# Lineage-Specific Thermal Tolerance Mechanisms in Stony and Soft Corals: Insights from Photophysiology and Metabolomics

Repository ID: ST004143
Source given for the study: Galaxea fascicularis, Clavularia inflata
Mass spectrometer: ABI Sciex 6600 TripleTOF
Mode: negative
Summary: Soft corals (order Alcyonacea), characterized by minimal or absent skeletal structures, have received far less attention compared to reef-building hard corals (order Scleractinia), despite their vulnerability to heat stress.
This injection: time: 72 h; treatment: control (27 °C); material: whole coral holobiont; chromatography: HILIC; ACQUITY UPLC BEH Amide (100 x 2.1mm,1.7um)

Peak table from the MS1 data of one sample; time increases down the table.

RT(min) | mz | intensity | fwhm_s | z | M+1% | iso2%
1.77 | 142.051 | 7.0e5 | 13 | - | - | -
1.77 | 167.046 | 5.7e5 | 5 | - | - | -
1.78 | 899.622 | 7.1e6 | 15 | - | - | -
1.78 | 141.031 | 4.5e6 | 16 | - | - | -
1.78 | 241.083 | 1.8e6 | 7 | - | - | -
1.78 | 151.015 | 1.0e6 | 19 | - | - | -
1.78 | 896.604 | 8.7e5 | 11 | - | - | -
1.78 | 165.031 | 8.1e5 | 13 | - | - | -
1.78 | 265.057 | 7.4e5 | 7 | - | - | -
1.78 | 584.376 | 7.0e5 | 5 | - | - | -
1.78 | 259.170 | 6.6e5 | 10 | - | - | -
1.78 | 593.366 | 6.4e5 | 5 | - | - | -
1.78 | 160.015 | 6.0e5 | 14 | - | - | -
1.79 | 870.586 | 2.7e6 | 14 | 1 | 59 | -
1.79 | 478.365 | 1.1e6 | 15 | - | - | -
1.79 | 86.001 | 9.1e5 | 5 | - | - | -
1.79 | 765.567 | 8.1e5 | 9 | - | - | -
1.79 | 267.047 | 5.9e5 | 5 | - | - | -
1.80 | 722.524 | 1.1e6 | 13 | - | - | -
1.80 | 580.313 | 7.8e5 | 5 | - | - | -
1.80 | 336.226 | 7.0e5 | 9 | - | - | -
1.80 | 211.134 | 6.0e5 | 3 | - | - | -
1.81 | 437.304 | 1.0e7 | 9 | 1 | 27 | -
1.81 | 385.125 | 1.0e7 | 21 | 1 | 17 | -
1.81 | 641.318 | 2.1e6 | 7 | 1 | 38 | -
1.81 | 156.057 | 6.5e5 | 11 | - | - | -
1.81 | 330.083 | 6.2e5 | 4 | - | - | -
1.83 | 201.150 | 4.2e6 | 4 | - | - | -
1.83 | 735.534 | 2.6e6 | 15 | - | - | -
1.83 | 903.603 | 1.9e6 | 14 | 1 | 43 | -
1.83 | 798.590 | 8.6e5 | 5 | - | - | -
1.83 | 533.407 | 7.7e5 | 5 | - | - | -
1.83 | 216.981 | 7.0e5 | 9 | - | - | -
1.84 | 301.217 | 3.6e6 | 7 | 1 | 21 | -
1.84 | 193.087 | 1.7e6 | 10 | - | - | -
1.84 | 709.517 | 1.5e6 | 13 | - | - | -
1.84 | 537.307 | 1.1e6 | 6 | - | - | -
1.84 | 144.057 | 6.8e5 | 17 | - | - | -
1.84 | 573.283 | 5.7e5 | 3 | - | - | -
1.85 | 85.006 | 2.1e6 | 3 | - | - | -
1.85 | 369.130 | 1.9e6 | 17 | - | - | -
1.85 | 552.227 | 1.7e6 | 14 | - | - | -
1.85 | 308.062 | 1.5e6 | 13 | - | - | -
1.85 | 548.381 | 8.9e5 | 3 | - | - | -
1.85 | 636.395 | 8.4e5 | 9 | - | - | -
1.85 | 277.217 | 8.1e5 | 6 | - | - | -
1.85 | 930.608 | 7.6e5 | 11 | - | - | -
1.86 | 613.287 | 8.9e6 | 6 | 1 | 34 | -
1.86 | 615.302 | 2.4e6 | 7 | 1 | 35 | -
1.86 | 120.020 | 1.9e6 | 95 | - | - | -
1.86 | 149.097 | 1.6e6 | 9 | - | - | -
1.86 | 119.036 | 1.3e6 | 46 | - | - | -
1.86 | 136.052 | 8.6e5 | 24 | - | - | -
1.86 | 595.334 | 6.4e5 | 3 | - | - | -
1.87 | 902.600 | 3.4e6 | 13 | - | - | -
1.87 | 552.282 | 3.2e6 | 7 | - | - | -
1.87 | 505.375 | 2.0e6 | 6 | - | - | -
1.87 | 545.253 | 1.9e6 | 7 | - | - | -
1.87 | 766.576 | 1.9e6 | 20 | - | - | -
1.87 | 210.078 | 1.5e6 | 92 | - | - | -
1.87 | 95.050 | 1.1e6 | 6 | - | - | -
1.87 | 913.545 | 8.9e5 | 7 | - | - | -
1.87 | 554.297 | 8.9e5 | 6 | - | - | -
1.87 | 997.556 | 8.8e5 | 8 | - | - | -
1.87 | 279.233 | 8.7e5 | 7 | - | - | -
1.87 | 355.078 | 7.8e5 | 6 | - | - | -
1.87 | 572.272 | 6.9e5 | 3 | - | - | -
1.88 | 253.093 | 5.1e6 | 7 | - | - | -
1.88 | 569.298 | 1.7e6 | 6 | - | - | -
1.88 | 133.052 | 1.1e6 | 43 | - | - | -
1.88 | 841.595 | 9.2e5 | 5 | - | - | -
1.88 | 86.001 | 9.0e5 | 3 | - | - | -
1.88 | 784.574 | 8.6e5 | 10 | - | - | -
1.88 | 229.196 | 7.7e5 | 3 | - | - | -
1.89 | 113.024 | 1.3e7 | 4 | - | - | -
1.89 | 275.202 | 5.6e6 | 9 | 1 | 18 | -
1.89 | 509.276 | 4.5e6 | 7 | 1 | 34 | -
1.89 | 273.186 | 3.2e6 | 7 | - | - | -
1.89 | 423.289 | 2.3e6 | 9 | - | - | -
1.89 | 820.590 | 1.3e6 | 7 | - | - | -
1.90 | 914.658 | 2.6e6 | 7 | - | - | -
1.90 | 260.942 | 1.8e6 | 14 | - | - | -
1.90 | 706.475 | 1.8e6 | 6 | - | - | -
1.90 | 511.292 | 1.6e6 | 5 | - | - | -
1.90 | 381.097 | 1.2e6 | 26 | - | - | -
1.90 | 231.016 | 7.0e5 | 5 | - | - | -
1.91 | 170.997 | 1.2e7 | 14 | - | - | -
1.91 | 73.029 | 1.1e7 | 3 | - | - | -
1.91 | 236.990 | 4.7e6 | 53 | - | - | -
1.91 | 900.640 | 4.6e6 | 8 | 1 | 56 | -
1.91 | 79.957 | 4.0e6 | 4 | - | - | -
1.91 | 810.646 | 3.5e6 | 6 | 1 | 61 | -
1.91 | 165.989 | 2.4e6 | 28 | - | - | -
1.91 | 127.015 | 2.0e6 | 19 | - | - | -
1.91 | 193.000 | 1.9e6 | 13 | - | - | -
1.91 | 214.954 | 1.9e6 | 11 | - | - | -
1.91 | 212.956 | 1.9e6 | 15 | - | - | -
1.91 | 248.963 | 1.5e6 | 16 | - | - | -
1.91 | 218.031 | 9.0e5 | 28 | - | - | -
1.91 | 826.597 | 8.2e5 | 21 | - | - | -
